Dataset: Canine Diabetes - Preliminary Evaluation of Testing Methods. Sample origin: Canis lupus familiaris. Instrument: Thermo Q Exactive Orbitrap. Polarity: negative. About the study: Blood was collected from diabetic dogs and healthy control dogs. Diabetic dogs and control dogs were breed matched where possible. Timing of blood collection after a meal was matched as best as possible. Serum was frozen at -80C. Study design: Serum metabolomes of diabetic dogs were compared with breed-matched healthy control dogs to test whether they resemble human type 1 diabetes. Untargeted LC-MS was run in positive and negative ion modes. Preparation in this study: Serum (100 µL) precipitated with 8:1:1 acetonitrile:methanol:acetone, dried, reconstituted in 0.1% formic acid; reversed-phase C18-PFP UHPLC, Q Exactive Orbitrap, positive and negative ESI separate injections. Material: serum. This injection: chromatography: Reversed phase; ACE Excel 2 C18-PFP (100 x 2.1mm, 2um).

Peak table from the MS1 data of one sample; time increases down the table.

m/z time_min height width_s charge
269.1393 10.18 7.0e4 2 1
369.2398 10.18 6.0e4 2 1
88.9877 10.19 4.9e5 6 1
88.0036 10.19 1.2e5 11 -
98.0245 10.19 9.0e4 8 -
75.0082 10.19 7.0e4 84 -
427.1971 10.20 8.9e4 2 1
257.1758 10.21 8.2e4 2 -
304.9139 10.22 1.0e5 51 -
386.1642 10.22 8.2e4 2 1
164.9570 10.22 8.7e4 83 -
215.1287 10.23 6.4e4 2 -
347.2437 10.23 1.9e5 2 1
498.2896 10.24 8.2e4 3 1
347.1532 10.25 2.4e5 6 1
159.1026 10.25 1.9e5 4 1
275.0231 10.26 2.0e5 5 1
138.0197 10.27 2.5e5 4 1
155.0714 10.27 6.7e4 5 -
365.1237 10.28 6.6e4 2 1
319.1298 10.29 1.7e5 2 1
169.1234 10.29 9.1e4 2 1
235.0949 10.29 6.2e4 2 -
349.1690 10.30 1.3e5 4 -
179.1076 10.31 1.0e5 2 1
223.0975 10.31 7.2e4 2 -
183.1025 10.31 6.9e4 4 -
293.1371 10.32 1.1e5 2 1
271.1912 10.32 1.7e5 2 1
247.0950 10.33 1.0e5 2 1
437.2157 10.34 2.6e5 2 1
367.1396 10.34 1.9e5 3 1
405.2048 10.34 1.2e5 2 1
169.0865 10.34 7.5e4 2 -
93.0074 10.34 1.2e5 28 -
215.1287 10.35 2.2e5 3 1
257.1758 10.35 1.2e5 2 1
583.3128 10.38 8.3e4 2 1
449.2757 10.38 1.3e5 2 1
375.1672 10.38 1.1e5 2 1
92.9276 10.39 7.4e4 51 -
247.0950 10.41 7.4e4 2 -
211.0975 10.41 1.3e5 2 1
245.0793 10.41 8.6e4 2 -
223.0975 10.42 4.4e5 3 1
179.1077 10.42 2.6e5 2 1
373.1687 10.43 1.2e5 4 1
215.1287 10.43 5.6e5 2 1
237.1108 10.43 6.8e4 2 -
248.1291 10.44 1.2e5 2 1
439.2467 10.47 2.1e5 2 1
287.1503 10.47 7.0e4 2 1
205.0618 10.48 1.2e5 2 1
275.0901 10.49 1.0e5 2 -
285.1705 10.49 1.0e5 2 1
227.1288 10.50 2.9e5 3 1
301.0718 10.51 8.7e4 2 1
283.1549 10.51 6.5e4 3 1
98.0245 10.52 9.5e4 55 -
329.2332 10.52 1.6e5 3 1
181.0870 10.54 5.1e5 3 1
217.0635 10.54 6.6e4 3 -
310.1635 10.55 2.0e5 2 1
278.1527 10.55 8.6e4 2 1
173.1182 10.55 1.6e5 2 1
367.1396 10.57 5.0e5 2 1
254.9791 10.57 6.9e4 5 1
273.1707 10.58 1.3e5 2 1
92.0066 10.59 2.8e5 221 -
439.2467 10.59 2.2e5 2 1
210.0408 10.59 7.1e4 4 -
391.1885 10.59 7.2e4 5 -
237.0226 10.60 8.8e4 7 1
299.1863 10.61 7.9e4 3 1
249.1107 10.62 1.1e5 4 1
185.1183 10.62 8.1e4 6 1
107.0249 10.63 1.0e5 9 -
108.0202 10.63 8.6e4 8 -
95.0248 10.63 7.7e4 6 -
169.0870 10.63 1.6e5 3 1
88.0036 10.63 1.4e5 40 -
236.1291 10.65 9.5e4 2 1
257.1124 10.66 7.3e4 2 1
511.2182 10.67 1.3e5 2 1
254.0934 10.68 2.9e5 2 1
219.1060 10.68 1.2e5 2 1
361.1267 10.70 2.2e5 2 1
295.1543 10.70 7.5e4 2 1
177.0919 10.70 2.0e5 2 1
329.1161 10.70 8.2e4 2 1
331.1582 10.73 6.0e4 5 -
227.1288 10.73 2.5e5 3 1
369.1553 10.74 4.2e5 2 1
193.0352 10.74 6.8e4 2 -
225.1495 10.75 1.2e5 3 1
437.2156 10.76 6.6e4 2 1
239.1288 10.77 7.3e4 3 1
104.9537 10.80 1.9e5 50 -
498.2895 10.81 1.6e5 4 1
556.3255 10.81 1.1e5 2 -
